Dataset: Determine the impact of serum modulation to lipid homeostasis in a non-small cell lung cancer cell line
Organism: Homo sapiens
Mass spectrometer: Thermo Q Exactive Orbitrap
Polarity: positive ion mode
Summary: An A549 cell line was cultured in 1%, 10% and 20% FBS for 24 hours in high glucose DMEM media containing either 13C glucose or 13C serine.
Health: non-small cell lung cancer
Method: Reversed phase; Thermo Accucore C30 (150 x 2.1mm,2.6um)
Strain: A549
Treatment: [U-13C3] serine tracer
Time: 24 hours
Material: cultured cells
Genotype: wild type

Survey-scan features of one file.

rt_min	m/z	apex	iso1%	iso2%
18.39	759.070	8.9e5	24	-
18.40	770.602	2.4e6	-	-
18.40	520.508	1.5e6	-	-
18.40	799.541	1.2e6	-	-
18.41	731.606	1.6e7	44	25
18.41	538.518	2.6e6	41	-
18.41	766.675	1.6e6	56	-
18.41	540.525	9.2e5	41	-
18.42	704.557	2.6e6	41	-
18.42	906.604	9.6e5	61	-
18.43	782.565	2.6e7	-	-
18.43	1138.353	9.7e5	114	-
18.43	760.584	2.0e9	48	13
18.43	726.543	6.4e6	46	23
18.43	700.526	5.3e6	41	13
18.43	1152.869	1.2e6	-	-
18.44	771.573	3.4e6	95	-
18.44	220.839	1.2e6	-	-
18.44	795.572	9.1e5	-	-
18.44	773.080	9.0e5	-	-
18.45	798.539	2.5e6	-	-
18.45	1151.363	2.1e6	135	-
18.46	803.629	1.2e7	47	15
18.46	783.569	1.1e7	-	-
18.46	1152.366	2.0e6	30	-
18.48	553.567	2.2e6	38	11
18.48	1164.371	1.4e6	135	-
18.49	571.578	4.0e6	37	9
18.49	1221.342	1.5e6	104	66
18.49	753.563	9.6e5	43	-
18.50	786.599	5.8e8	50	14
18.50	731.577	1.1e6	-	-
18.51	792.551	6.9e6	53	47
18.51	785.083	1.8e6	-	-
18.53	730.573	2.4e6	-	-
18.53	1220.342	1.2e6	-	-
18.53	784.570	1.2e6	-	-
18.53	825.618	1.1e6	38	-
18.54	738.542	3.7e6	53	-
18.54	824.553	1.4e6	44	-
18.54	756.592	8.9e5	-	-
18.55	808.581	1.2e7	53	-
18.56	760.304	6.6e7	25	3
18.56	777.327	4.4e7	28	5
18.56	820.357	4.3e6	37	8
18.56	824.615	2.3e6	-	-
18.56	782.283	1.5e6	26	-
18.56	801.326	1.2e6	28	-
18.56	520.435	9.7e5	42	-
18.57	692.521	1.3e6	45	-
18.57	805.357	8.8e5	26	-
18.60	780.588	1.2e6	-	-
18.60	817.423	8.8e5	-	-
18.61	718.538	5.8e7	48	37
18.61	776.557	2.0e6	51	19
18.62	810.599	1.7e8	52	-
18.62	862.630	6.5e6	51	14
18.62	577.518	5.1e6	38	10
18.62	740.520	2.2e6	52	34
18.63	750.543	1.6e7	42	13
18.63	832.581	3.6e6	57	-
18.63	706.574	3.2e6	42	-
18.64	726.543	9.0e6	44	15
18.64	603.534	7.7e6	39	7
18.65	744.554	1.1e8	48	25
18.65	836.615	3.1e7	51	14
18.65	766.534	3.9e6	52	-
18.65	888.646	3.0e6	57	21
18.65	774.315	2.5e6	36	9
18.66	791.342	1.7e6	28	-
18.66	688.527	1.6e6	37	-
18.68	770.603	6.6e6	-	-
18.71	732.590	6.2e6	47	-
18.72	768.553	1.6e8	57	79
18.72	627.534	1.2e7	44	9
18.74	738.543	8.4e6	45	14
18.74	790.534	5.5e6	52	75
18.74	831.653	1.7e6	-	-
18.75	758.607	1.7e6	49	-
18.75	793.545	1.5e6	-	-
18.76	794.569	5.7e6	47	-
18.76	793.568	3.4e6	-	-
18.76	790.557	1.4e6	71	24
18.76	738.624	1.2e6	45	11
18.77	829.647	1.2e7	50	-
18.79	764.640	9.2e5	52	12
18.79	733.622	2.8e6	49	52
18.81	575.540	4.7e6	35	6
18.81	768.587	3.3e6	46	-
18.81	782.605	1.9e6	41	-
18.81	580.495	1.3e6	37	-
18.81	540.503	1.1e6	31	-
18.85	537.535	3.3e6	32	-
18.85	818.605	3.1e6	49	-
18.86	809.652	1.3e6	-	-
18.88	752.560	1.0e7	46	16
18.88	1294.362	1.4e6	126	-
18.90	726.543	7.8e6	43	13
18.90	532.439	6.8e6	30	3
18.91	748.585	2.2e7	45	10
18.91	515.413	2.9e6	28	5
18.91	537.395	1.5e6	28	-
18.91	658.540	1.4e6	43	9
18.92	777.609	1.9e6	-	-
18.94	774.601	9.9e7	49	13
18.94	776.559	1.3e7	49	-
18.94	797.586	2.1e6	-	-
18.94	740.558	1.6e6	-	-
18.94	684.555	9.9e5	41	-
18.95	812.614	5.5e7	51	14
18.95	779.631	3.9e7	47	11
18.95	800.616	2.8e7	54	13
18.95	798.540	1.4e6	44	-
18.95	822.597	1.1e6	53	-
18.96	778.625	1.2e6	-	-
18.97	758.222	4.9e7	74	60
18.97	796.582	4.7e6	-	-
18.98	718.575	3.9e7	45	-
18.98	838.631	1.5e7	50	14
18.99	766.572	2.7e6	44	-
19.00	744.591	6.9e7	47	-
19.00	770.605	2.1e7	48	-
19.01	589.566	1.4e6	36	-
19.02	737.586	5.2e6	40	9
19.02	759.572	1.8e6	-	-
19.03	771.573	2.8e6	-	-
19.04	732.554	8.2e6	47	-
19.04	772.576	2.6e6	35	-
19.04	676.527	1.5e6	39	14
19.04	882.276	9.2e5	31	-
19.05	860.295	1.1e7	30	5
19.05	877.322	1.1e7	33	5
19.07	702.543	5.1e7	44	13
19.07	724.525	4.3e6	37	9
19.07	561.524	1.3e6	38	15
19.08	794.605	1.7e7	49	-
19.08	824.616	1.7e6	54	-
19.08	750.540	8.9e5	51	-
19.09	728.559	1.3e7	45	13
19.09	820.621	3.6e6	51	-
19.09	742.574	1.1e6	50	-
19.12	720.590	4.6e7	43	10
19.12	558.509	2.6e6	37	7
19.12	523.472	9.9e5	35	-
19.12	827.634	9.3e5	-	-
19.13	746.606	1.3e8	47	12
19.13	522.597	2.4e6	39	6
19.15	752.558	1.1e8	48	18
19.15	864.647	3.9e6	55	-
19.15	826.631	1.9e6	-	-
19.16	772.620	2.7e7	47	10
19.16	774.541	7.4e6	46	13
19.16	584.524	4.5e6	37	7
19.17	611.540	2.5e6	38	9
19.18	589.480	1.1e6	36	-
19.19	778.573	4.4e6	48	-
19.19	610.540	2.1e6	-	-
19.19	660.556	1.6e6	38	10
19.20	704.559	2.0e6	44	-
19.20	1369.382	1.7e6	99	84
19.20	1368.382	1.2e6	-	-
19.20	768.587	4.6e6	43	-
19.24	796.586	3.4e6	51	40
19.24	890.663	2.2e6	53	20
19.26	796.620	1.9e7	48	11
19.26	621.591	1.3e6	38	-
19.27	770.570	7.2e6	53	57
19.27	599.610	4.4e6	36	7
19.27	581.599	2.1e6	38	7
19.28	794.708	7.1e6	41	11
19.30	785.654	7.7e6	49	24
19.30	755.578	3.9e6	45	12
19.30	822.636	2.6e6	53	15
19.31	784.584	4.7e6	45	-
19.31	836.613	2.9e6	52	-
19.34	762.600	1.4e8	46	12
19.34	814.631	7.4e7	51	14
19.35	810.597	2.0e7	49	-
19.35	417.227	1.7e6	29	-
19.35	734.606	1.3e6	45	11
19.36	759.637	4.5e6	44	38
19.36	826.571	1.6e6	52	-
19.37	788.616	4.8e8	49	14
19.37	720.554	2.9e6	43	32
19.40	772.586	6.3e6	49	-
19.40	833.649	9.3e5	55	35
19.40	811.667	2.3e7	54	33
19.40	758.606	2.8e6	49	-
19.42	746.571	9.4e7	50	44
19.42	605.550	7.3e6	40	9
19.42	778.575	1.5e6	50	-
19.43	768.551	5.7e6	46	38
19.46	832.240	3.4e7	82	68
19.47	754.574	6.9e6	47	-
19.48	716.559	1.9e6	48	-
19.52	796.585	1.4e6	52	56
19.58	603.572	9.4e6	38	7
19.58	608.528	4.0e6	34	-
19.58	841.651	2.3e6	-	-
19.58	776.618	2.1e6	-	-
